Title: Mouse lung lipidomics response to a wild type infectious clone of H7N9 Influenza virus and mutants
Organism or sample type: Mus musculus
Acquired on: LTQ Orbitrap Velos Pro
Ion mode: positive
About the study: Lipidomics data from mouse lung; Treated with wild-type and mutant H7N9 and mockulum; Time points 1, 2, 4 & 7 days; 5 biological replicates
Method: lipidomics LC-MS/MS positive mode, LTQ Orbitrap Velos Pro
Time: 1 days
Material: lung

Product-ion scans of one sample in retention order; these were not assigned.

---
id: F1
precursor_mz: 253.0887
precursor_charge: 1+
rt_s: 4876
mass_to_charge: [210.9964, 235.1705, 195.0409, 193.0791, 217.2738, 168.9909, 207.1671, 211.8898, 151.0412, 236.1947, 123.1379, 179.1395, 225.1414, 197.1861, 177.1395, 183.0967, 137.1032]
i: [999, 568, 245, 155, 91, 76, 63, 38, 37, 31, 30, 28, 27, 26, 25, 23, 21]

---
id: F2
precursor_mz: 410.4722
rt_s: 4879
mass_to_charge: [216.9570, 392.3040, 393.2932, 351.2179, 350.2763, 375.3157, 374.3056, 369.1185, 352.1797, 368.3273, 123.0732, 364.3333, 164.1472, 280.1420, 336.3434]
i: [999, 927, 581, 169, 169, 110, 107, 105, 89, 88, 74, 60, 58, 51, 51]

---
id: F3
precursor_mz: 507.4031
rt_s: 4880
mass_to_charge: [489.4133, 462.3526, 449.7586, 490.3797, 447.4244, 461.3843, 471.4941, 448.3998, 377.2127, 433.4082, 488.4255, 419.3806, 463.3156, 431.2827, 477.4753, 393.3463, 423.2630, 407.1041, 491.2967, 409.3277, 472.4034, 351.2858, 253.0741, 151.1252, 337.3196, 432.3215, 225.2093, 283.1342, 349.4016, 475.4040, 429.3459, 389.3443, 293.2491, 446.6926, 179.0822, 345.2807]
i: [999, 966, 385, 211, 200, 193, 142, 91, 90, 74, 64, 64, 55, 51, 50, 48, 46, 43, 41, 41, 34, 33, 33, 32, 31, 31, 31, 30, 29, 29, 29, 28, 28, 27, 26, 26]

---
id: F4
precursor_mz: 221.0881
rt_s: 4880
mass_to_charge: [221.0880, 118.9838, 161.0307, 179.0413, 104.9681, 116.9682, 132.9994, 102.9525, 160.9269, 136.9944, 90.9525]
i: [999, 519, 389, 119, 53, 37, 36, 22, 20, 15, 11]

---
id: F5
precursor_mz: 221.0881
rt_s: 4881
mass_to_charge: [203.1722, 161.0967, 175.1968, 163.1606, 179.1299, 204.1712, 165.1568, 109.1294, 123.1135, 162.0525, 149.1814, 133.1684, 137.1322, 145.0675, 192.1472, 138.0264, 159.1762, 151.0907, 121.1189, 179.9829, 107.1385]
i: [999, 344, 235, 165, 131, 119, 104, 82, 81, 73, 65, 62, 45, 44, 39, 34, 31, 27, 25, 25, 23]

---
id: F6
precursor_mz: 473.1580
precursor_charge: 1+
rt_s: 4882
mass_to_charge: [195.0360, 237.0830, 417.2190, 116.9682, 103.0754, 361.1573, 267.1203, 341.1570, 100.1124, 296.9420, 181.0831, 104.0793, 281.1365, 255.1214, 305.0966, 123.0415, 167.1549, 109.1020, 313.1592, 280.7041, 209.0764, 105.1383, 137.0563, 291.1654, 117.9799]
i: [999, 322, 216, 161, 139, 111, 82, 73, 62, 62, 60, 48, 45, 45, 40, 32, 31, 27, 26, 25, 25, 24, 23, 22, 21]

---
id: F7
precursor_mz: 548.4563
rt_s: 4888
mass_to_charge: [530.4590, 531.4496, 449.3188, 490.3344, 475.5136, 448.4102, 418.3088, 488.4086, 513.3002, 491.2041, 474.6703, 305.1532, 502.5492, 503.5098, 306.2428, 512.4901, 341.3795, 493.2311, 529.5695, 461.2622, 492.2846, 485.3969, 472.2880, 250.8733, 239.2472, 532.3192, 435.3553, 191.2217, 177.0939, 510.9468, 355.2519, 506.2721, 283.2378, 123.1539, 476.4301, 537.4434]
i: [999, 632, 382, 211, 199, 198, 182, 175, 160, 153, 140, 135, 128, 126, 109, 100, 88, 83, 70, 66, 66, 64, 57, 57, 53, 48, 46, 45, 45, 43, 42, 42, 42, 41, 41, 40]

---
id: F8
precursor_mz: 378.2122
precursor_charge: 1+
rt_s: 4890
mass_to_charge: [360.2505, 361.1335, 112.9841, 99.1024, 343.2446, 318.2474, 122.9854, 320.2364, 290.2399, 359.3769, 100.0562, 248.0925, 97.0950, 115.0460, 342.3868, 111.0837, 336.1368, 95.1261, 101.1085, 279.0439, 194.8722, 317.2890, 325.2377, 207.0904, 321.1786, 300.2057, 291.2288, 349.3037, 319.2323, 362.1511, 334.3081, 85.0593, 222.2243, 315.3768, 159.0582, 157.1571]
i: [999, 579, 203, 189, 189, 177, 145, 145, 127, 126, 123, 121, 120, 118, 110, 100, 91, 91, 88, 82, 80, 80, 80, 75, 70, 69, 69, 68, 67, 64, 63, 58, 56, 55, 55, 55]

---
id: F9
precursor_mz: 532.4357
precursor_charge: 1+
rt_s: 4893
mass_to_charge: [515.3552, 514.4539, 433.3586, 474.3681, 472.3257, 402.3470, 497.4240, 473.2244, 496.7030, 458.4742, 403.2398, 387.2883, 456.5028, 401.3039, 490.2306, 475.3612, 331.2738, 500.3403, 445.3959, 123.0390, 332.2736, 488.4717, 415.2783, 227.1876, 428.5192, 491.1098, 454.4984, 333.1793, 127.1261, 469.3413, 317.2100, 348.2188, 371.2892, 255.2049, 431.3105, 346.3503]
i: [999, 517, 440, 154, 130, 81, 67, 61, 53, 52, 48, 46, 45, 45, 44, 42, 39, 37, 37, 35, 35, 35, 33, 33, 33, 31, 31, 30, 30, 30, 28, 28, 28, 27, 27, 27]

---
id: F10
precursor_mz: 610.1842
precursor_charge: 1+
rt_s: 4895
mass_to_charge: [355.0700, 285.0098, 221.0844, 299.0618, 149.0449, 281.0515, 239.0949, 400.9848, 283.2635, 415.0368, 418.9963, 266.9989, 344.9775, 100.1122, 167.0555, 225.0431]
i: [999, 287, 268, 187, 167, 159, 129, 120, 91, 87, 71, 61, 48, 38, 30, 23]

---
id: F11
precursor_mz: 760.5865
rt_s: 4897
mass_to_charge: [183.9695, 742.7128, 505.0720, 280.9757, 283.0299, 504.1256, 743.4996, 281.9894, 431.0977, 619.5872, 430.0926, 503.1958, 700.7423, 429.1523, 506.2074, 184.9474, 741.7716, 702.4093, 355.1254, 357.0854, 432.1083, 725.7024, 697.3898, 343.0307, 699.6885, 629.5070]
i: [999, 264, 178, 143, 111, 109, 96, 91, 79, 66, 64, 61, 61, 55, 46, 45, 39, 36, 30, 29, 29, 23, 22, 21, 21, 20]

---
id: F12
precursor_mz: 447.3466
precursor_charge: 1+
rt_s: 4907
mass_to_charge: [289.0800, 141.0475, 307.2504, 85.0834, 99.0744, 148.9477]
i: [999, 679, 294, 180, 147, 52]

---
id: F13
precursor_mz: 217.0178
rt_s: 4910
mass_to_charge: [157.1002, 155.0949, 199.0837, 173.0464, 175.9442, 158.0070, 200.0566, 159.0764, 175.1246, 183.1255, 129.0682, 111.1481, 185.1425, 147.0478, 115.0278, 189.2016, 156.1087, 114.0800, 143.0352, 121.1075, 95.0220, 128.0914, 182.1695, 127.1270, 149.1594]
i: [999, 526, 526, 468, 400, 302, 197, 137, 132, 129, 129, 126, 111, 92, 88, 84, 48, 47, 46, 33, 28, 28, 26, 23, 21]

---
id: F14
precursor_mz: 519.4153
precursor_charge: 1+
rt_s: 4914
mass_to_charge: [501.3279, 502.3323, 459.3819, 461.3423, 445.0684, 327.1827, 483.3665, 255.0129, 431.3134, 460.4599, 387.2869, 283.2397, 503.1028, 510.9517, 420.3070, 371.2056, 473.5031, 313.1429, 443.2453, 477.3461, 385.2325, 462.1910, 474.2758, 435.1721, 295.1483, 405.4001, 475.3712, 281.0897, 151.1440, 267.0871, 401.2162, 487.3946, 195.0804, 447.3806, 457.5610, 389.2379]
i: [999, 354, 280, 247, 145, 125, 107, 101, 95, 82, 73, 73, 72, 71, 65, 63, 62, 56, 55, 54, 53, 51, 50, 48, 48, 47, 45, 44, 42, 41, 40, 37, 37, 37, 36, 36]

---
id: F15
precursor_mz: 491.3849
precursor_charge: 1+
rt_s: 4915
mass_to_charge: [473.4107, 433.2872, 474.4472, 431.4270, 403.1656, 435.2004, 391.3204, 455.1965, 392.2818, 417.3294, 483.3006, 450.0742, 309.1927, 472.4415, 432.2074, 333.2186, 429.3322, 291.1915, 445.3110, 375.4257, 447.3772, 319.2296, 277.1555, 463.4718, 449.4285, 255.2169, 329.1832, 361.3074, 446.3717, 265.2244, 269.1086, 270.1743, 379.3875, 123.1043, 459.4547, 351.3339]
i: [999, 184, 178, 169, 163, 163, 97, 94, 75, 70, 56, 51, 42, 42, 42, 42, 40, 38, 37, 35, 35, 34, 34, 33, 32, 31, 31, 31, 29, 28, 27, 26, 26, 25, 25, 25]

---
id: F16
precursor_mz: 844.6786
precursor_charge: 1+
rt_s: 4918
mass_to_charge: [183.9584, 826.8612, 393.0408, 827.7729, 784.5885, 786.6161, 185.0163, 573.5059, 703.7727, 808.6770, 659.6827, 826.0951, 651.1343, 768.6777, 809.8544, 672.6027]
i: [999, 340, 91, 86, 79, 58, 47, 35, 34, 31, 29, 26, 25, 22, 22, 21]

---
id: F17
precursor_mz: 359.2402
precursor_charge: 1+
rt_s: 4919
mass_to_charge: [341.3134, 342.2978, 137.1188, 299.1169, 271.2527, 313.2706, 317.2140, 285.1642, 211.1694, 301.3398, 314.1973, 123.0640, 331.2739, 197.2234, 237.1468, 324.1857, 303.2771, 191.2149, 256.2275, 165.1002, 322.8882, 255.1898, 97.1030, 315.2124, 169.1519, 302.2420, 300.2067, 229.2268, 318.1758, 177.1171, 351.3070, 279.0735, 205.0858, 251.8651, 289.2048, 249.2888]
i: [999, 437, 295, 281, 262, 188, 163, 146, 140, 138, 133, 122, 114, 107, 105, 105, 88, 82, 71, 68, 67, 65, 61, 59, 57, 56, 56, 51, 50, 47, 45, 45, 43, 42, 41, 41]

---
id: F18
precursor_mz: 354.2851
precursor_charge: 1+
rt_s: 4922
mass_to_charge: [103.0410, 175.0064, 337.0490]
i: [999, 707, 367]

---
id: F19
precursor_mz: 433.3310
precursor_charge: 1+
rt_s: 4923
mass_to_charge: [275.0641, 289.0741, 141.0592, 127.0621, 320.9089, 322.9202, 293.1176, 85.1156, 307.1500, 415.3121, 148.9726, 319.0101, 433.3328, 416.3219, 210.9262, 373.1156, 321.8647, 208.9106, 375.3561, 323.8792, 345.1754, 359.2729, 377.3352, 167.0311, 287.9446]
i: [999, 978, 609, 608, 486, 373, 287, 285, 275, 192, 172, 98, 96, 75, 65, 52, 48, 40, 32, 30, 29, 22, 21, 20, 20]

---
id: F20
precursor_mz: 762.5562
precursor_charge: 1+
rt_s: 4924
mass_to_charge: [100.1124, 184.0735, 551.3292, 607.3923, 495.2670, 185.0772, 663.4561, 125.0001]
i: [999, 977, 161, 126, 74, 46, 30, 27]

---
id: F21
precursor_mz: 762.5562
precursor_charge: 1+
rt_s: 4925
mass_to_charge: [663.4764, 184.0362, 744.6792, 607.4023, 745.6525]
i: [999, 161, 77, 72, 21]

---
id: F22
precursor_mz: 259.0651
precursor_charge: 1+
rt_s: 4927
mass_to_charge: [241.1552, 242.1375, 216.9979, 199.1025, 227.1317, 156.9565, 231.1546, 203.0893, 132.9245, 201.1228, 113.0268, 223.1269, 159.0037, 215.0973, 212.2586, 194.1073, 184.2093, 143.0082, 224.2483, 142.0491, 240.1971, 185.0126, 175.0725, 171.0910, 197.1782, 161.0030, 138.0838, 217.8378, 191.1718, 151.0263, 198.2094, 176.2125, 199.8557, 206.1503, 117.0367, 216.1492]
i: [999, 808, 720, 313, 198, 157, 148, 118, 105, 92, 86, 80, 76, 75, 72, 71, 68, 61, 60, 59, 56, 51, 51, 50, 49, 49, 48, 48, 47, 45, 42, 42, 40, 39, 38, 35]

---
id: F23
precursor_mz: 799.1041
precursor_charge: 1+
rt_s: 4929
mass_to_charge: [781.7072, 739.5499, 780.6510, 183.9889, 740.5580, 657.6144, 755.5298, 756.4747, 738.6942, 605.1746, 741.6121, 547.4133, 543.4302, 667.5862, 411.1008, 763.8085, 725.5217, 658.6708, 711.7451, 295.0881, 552.8423, 765.5249, 713.6951, 593.8310, 710.8151, 236.9684, 539.4716, 736.7871, 737.8884, 582.3740, 542.4984, 486.2777, 435.3925, 515.6091, 607.3411, 431.1382]
i: [999, 886, 546, 268, 268, 251, 226, 196, 189, 163, 148, 137, 114, 94, 87, 86, 83, 73, 70, 60, 59, 58, 56, 56, 56, 54, 54, 53, 51, 50, 50, 49, 49, 49, 48, 47]

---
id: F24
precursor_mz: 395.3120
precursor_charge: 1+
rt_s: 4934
mass_to_charge: [377.2443, 335.1664, 359.4267, 193.1171, 123.0529, 151.0704, 349.2654, 378.2723, 109.0785, 191.1532, 137.1559, 307.1280, 337.1850, 111.1306, 317.3303, 179.2130, 338.2889, 97.1119, 165.1576, 95.1330, 333.3332, 233.2136, 235.1475, 321.1810, 353.2670, 209.0957, 293.2105, 223.1010, 277.2253, 275.2196, 336.1797, 309.2779, 350.3151, 207.2045, 319.2582, 367.3598]
i: [999, 329, 194, 131, 113, 112, 109, 102, 97, 91, 81, 70, 67, 67, 60, 57, 57, 56, 54, 54, 53, 52, 51, 46, 40, 38, 37, 36, 36, 35, 35, 34, 33, 32, 32, 32]

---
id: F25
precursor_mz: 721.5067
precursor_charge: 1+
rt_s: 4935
mass_to_charge: [184.0732, 185.0775, 123.0422, 100.1123, 183.8046, 142.8797, 295.8829, 712.9296, 271.2422, 492.4165, 198.0928]
i: [999, 144, 68, 63, 44, 44, 44, 44, 42, 40, 39]

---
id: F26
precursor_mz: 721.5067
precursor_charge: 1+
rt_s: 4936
mass_to_charge: [661.4495, 703.5375, 704.5706, 559.4420, 591.3995, 702.6609, 184.0353, 663.5219, 677.5424, 457.3991, 633.5060, 662.7418, 689.5193, 647.3983, 483.4550, 678.4486, 589.4076, 685.5471, 645.5435, 293.2435, 531.4928, 491.4666, 623.5364, 485.3529, 533.4119, 519.4789, 477.4443, 573.4069, 339.1579, 467.2955, 469.4120, 675.9095, 482.4670, 369.3300, 401.3201, 665.4142]
i: [999, 955, 285, 209, 198, 197, 190, 180, 176, 171, 169, 162, 156, 149, 137, 133, 132, 131, 131, 125, 115, 110, 110, 107, 107, 107, 106, 104, 102, 97, 97, 92, 91, 90, 90, 88]

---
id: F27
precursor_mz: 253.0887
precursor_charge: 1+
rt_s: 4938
mass_to_charge: [168.9841, 108.9267, 132.9630, 211.0307, 126.9372, 116.9680, 195.0359, 100.1123, 150.9737, 109.1014, 211.1528, 217.1587, 195.1005, 95.0857, 123.1169, 149.1325, 235.1655, 179.0674, 123.0807, 137.0965, 193.1246, 177.1275, 193.1591, 121.1013, 107.0854, 193.0191]
i: [999, 739, 206, 173, 142, 84, 83, 79, 62, 45, 45, 44, 42, 41, 34, 34, 34, 31, 29, 26, 25, 24, 23, 21, 20, 20]

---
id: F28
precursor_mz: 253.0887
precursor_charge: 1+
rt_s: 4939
mass_to_charge: [210.9207, 235.0979, 195.0094, 193.0411, 59.0891, 217.1535, 168.9612, 207.1616, 177.0732, 179.0471, 197.0835, 123.0567, 153.0999, 236.0025, 189.0844, 111.1217, 151.0974, 225.0423, 181.1238, 165.0327, 141.1446, 99.0856, 175.1072]
i: [999, 593, 175, 130, 98, 85, 85, 73, 52, 47, 39, 34, 34, 31, 31, 29, 26, 25, 24, 23, 22, 22, 21]

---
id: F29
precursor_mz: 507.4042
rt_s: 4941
mass_to_charge: [489.4568, 462.3963, 447.3614, 450.0653, 490.3889, 471.5384, 449.3329, 461.3863, 448.4764, 445.4681, 488.8359, 465.4978, 271.1368, 375.2766, 464.3552, 433.4006, 391.4027, 359.1864, 349.3047, 419.4519, 389.4378, 403.3882, 307.2164, 325.2395, 321.3506, 279.2569, 251.1461, 459.4447, 281.2804, 479.5125, 333.3068, 405.3648]
i: [999, 507, 243, 218, 129, 128, 123, 90, 80, 55, 50, 40, 37, 37, 36, 35, 32, 31, 31, 30, 29, 28, 28, 27, 23, 23, 23, 22, 22, 22, 21, 21]

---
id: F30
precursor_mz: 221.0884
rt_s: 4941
mass_to_charge: [221.0879, 118.9838, 161.0307, 179.0413, 104.9681, 116.9682, 132.9994, 102.9524, 160.9268, 90.9524, 136.9945]
i: [999, 508, 390, 116, 53, 40, 35, 21, 19, 12, 12]

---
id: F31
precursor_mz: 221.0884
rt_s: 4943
mass_to_charge: [203.0966, 160.9628, 179.1081, 121.1233, 175.1612, 193.1334, 163.0646, 147.1642, 151.0924, 165.1336, 204.2498, 177.1566, 107.1424, 135.0267, 179.9026, 123.0822, 119.0646, 133.0098, 111.0680, 185.1408, 95.0590, 125.1271, 149.1703]
i: [999, 373, 228, 116, 113, 106, 105, 86, 81, 80, 73, 66, 42, 40, 40, 37, 35, 29, 27, 26, 25, 24, 24]

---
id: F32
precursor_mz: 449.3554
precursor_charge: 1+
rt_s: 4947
mass_to_charge: [291.1449, 290.2248, 431.3548, 141.1141, 142.0957, 289.2531, 309.2249, 308.2529, 85.1207, 99.0817, 389.2606, 143.1519, 391.3556, 432.4084, 413.4789, 403.3152, 392.3717, 307.2186, 361.3297, 430.5145, 414.3235, 387.4678, 149.0019, 347.2277, 150.0620, 335.2329, 151.1063, 407.3699, 349.2772, 375.3337, 405.2840, 350.3278, 319.2293, 267.2425, 293.2776, 393.4026]
i: [999, 973, 911, 843, 733, 450, 406, 313, 268, 221, 198, 163, 113, 99, 90, 83, 72, 62, 61, 61, 51, 46, 44, 44, 43, 43, 42, 42, 39, 36, 35, 35, 34, 32, 32, 31]

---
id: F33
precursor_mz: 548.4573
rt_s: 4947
mass_to_charge: [100.1123, 548.4590, 306.1425, 101.1157, 195.0305, 109.1012, 262.0044, 151.1511, 368.0878, 184.9822, 205.0311, 194.9870, 268.8337, 499.0811]
i: [999, 96, 83, 71, 54, 49, 46, 45, 43, 41, 40, 37, 34, 33]

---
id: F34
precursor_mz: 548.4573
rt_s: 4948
mass_to_charge: [530.4939, 531.4846, 449.3303, 488.4633, 490.4041, 512.4258, 448.4398, 306.1533, 475.5054, 489.5137, 491.1500, 418.3388, 305.1775, 513.3590, 341.3272, 461.3868, 474.4190, 502.4815, 403.2823, 354.1007, 363.2690, 434.4696, 450.1002, 459.3729, 222.1735, 529.5076, 467.3340, 322.3824, 282.1133, 514.4769, 493.5788, 460.3868, 270.2504, 194.9918, 417.1831, 397.3530]
i: [999, 460, 272, 206, 175, 154, 152, 143, 131, 129, 118, 112, 103, 98, 85, 74, 68, 66, 58, 55, 53, 51, 43, 42, 39, 39, 39, 38, 37, 37, 37, 34, 34, 33, 32, 30]

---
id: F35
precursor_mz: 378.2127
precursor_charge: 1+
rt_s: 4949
mass_to_charge: [360.2583, 361.2637, 318.1566, 100.0817, 319.1679, 113.0014, 343.3360, 359.3340, 248.1980, 320.1013, 336.2587, 279.3114, 101.1009, 123.1039, 111.0605, 342.2328, 115.1344, 332.2665, 159.1081, 315.1219, 131.0234, 291.3646, 369.3856, 362.0623, 109.1113, 321.0554, 231.1964, 183.1304, 301.2170, 337.1819, 137.1203, 179.1756, 169.2083, 266.9781, 247.2121, 254.1685]
i: [999, 655, 259, 189, 185, 178, 173, 169, 142, 138, 123, 120, 111, 108, 103, 99, 87, 83, 82, 74, 62, 60, 60, 58, 57, 56, 56, 56, 54, 53, 53, 52, 51, 49, 48, 48]

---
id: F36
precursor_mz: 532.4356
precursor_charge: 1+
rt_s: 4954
mass_to_charge: [515.3669, 514.4113, 433.2533, 472.3259, 473.1351, 487.3721, 415.3502, 496.5184, 445.2791, 402.3279, 474.2086, 444.4412, 457.3665, 420.3493, 371.2137, 315.0616, 497.6560, 361.1351, 469.2319, 489.8540, 516.3222, 397.2217, 456.3103, 443.2798, 227.0052, 471.3927, 398.9022, 498.3200, 434.1390, 195.1332, 387.1772, 372.3102, 481.4057, 307.3127, 403.3377, 431.8394]
i: [999, 686, 353, 176, 120, 102, 86, 84, 75, 74, 69, 62, 60, 57, 55, 51, 50, 49, 47, 46, 46, 45, 44, 43, 42, 42, 40, 37, 36, 36, 36, 35, 35, 33, 33, 31]

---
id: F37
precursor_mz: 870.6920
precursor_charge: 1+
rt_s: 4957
mass_to_charge: [183.9821, 852.6512, 853.8206, 810.7864, 834.6108, 577.4849, 685.7944, 812.8389, 782.6442, 608.5863, 785.6976, 835.6953, 810.1194, 827.3059, 828.6763, 541.4492, 811.9110, 597.5961, 813.9495, 614.4104, 599.6455, 724.3145, 461.3823, 582.4207, 784.9822, 796.9017, 842.1123, 708.4940, 712.5513, 573.5098, 566.4466, 527.1835, 760.7355, 380.0753, 575.5950, 615.5806]
i: [999, 525, 238, 160, 75, 71, 68, 63, 55, 45, 44, 43, 42, 41, 40, 37, 35, 35, 31, 30, 30, 29, 28, 27, 26, 25, 25, 25, 25, 24, 24, 23, 23, 23, 23, 23]

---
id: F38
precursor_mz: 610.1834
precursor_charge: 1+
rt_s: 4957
mass_to_charge: [285.0097, 355.0698, 221.0843, 149.0448, 299.0619, 281.0513, 400.9844, 239.0946, 283.2632, 266.9990, 344.9760, 418.9953, 167.0555, 100.1123, 225.0421, 268.9783, 415.0358, 326.9663, 255.2330, 147.0651, 311.2942, 339.0392]
i: [999, 787, 540, 449, 415, 326, 272, 232, 226, 193, 175, 168, 96, 84, 74, 54, 49, 46, 39, 34, 33, 29]

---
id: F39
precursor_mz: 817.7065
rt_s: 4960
mass_to_charge: [183.9951, 799.7404, 817.7041, 185.0556, 800.8379, 757.6636, 759.7275, 186.0338, 676.9446, 687.3344, 729.8103, 632.6429, 655.5245, 677.6187, 758.7271, 774.7635, 756.8267, 371.1518, 781.2773, 673.7318, 533.4625, 773.5980, 311.1471, 671.3190, 771.8756, 529.1900, 631.5646, 556.5416, 781.9323]
i: [999, 535, 453, 148, 122, 108, 77, 56, 51, 45, 40, 40, 40, 40, 38, 36, 31, 31, 30, 24, 24, 23, 23, 22, 22, 21, 21, 21, 21]

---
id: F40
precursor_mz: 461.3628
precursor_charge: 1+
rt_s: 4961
mass_to_charge: [149.0234, 255.1212, 100.1124, 387.1712, 195.0993, 123.0418, 181.0817, 101.1152, 195.0304, 269.1345, 389.2543, 99.0628, 145.0536, 115.8830, 383.1664, 400.8016, 116.9672, 167.0358, 321.2427, 210.0341]
i: [999, 115, 80, 78, 56, 47, 45, 42, 36, 32, 32, 30, 26, 26, 26, 26, 25, 23, 21, 21]
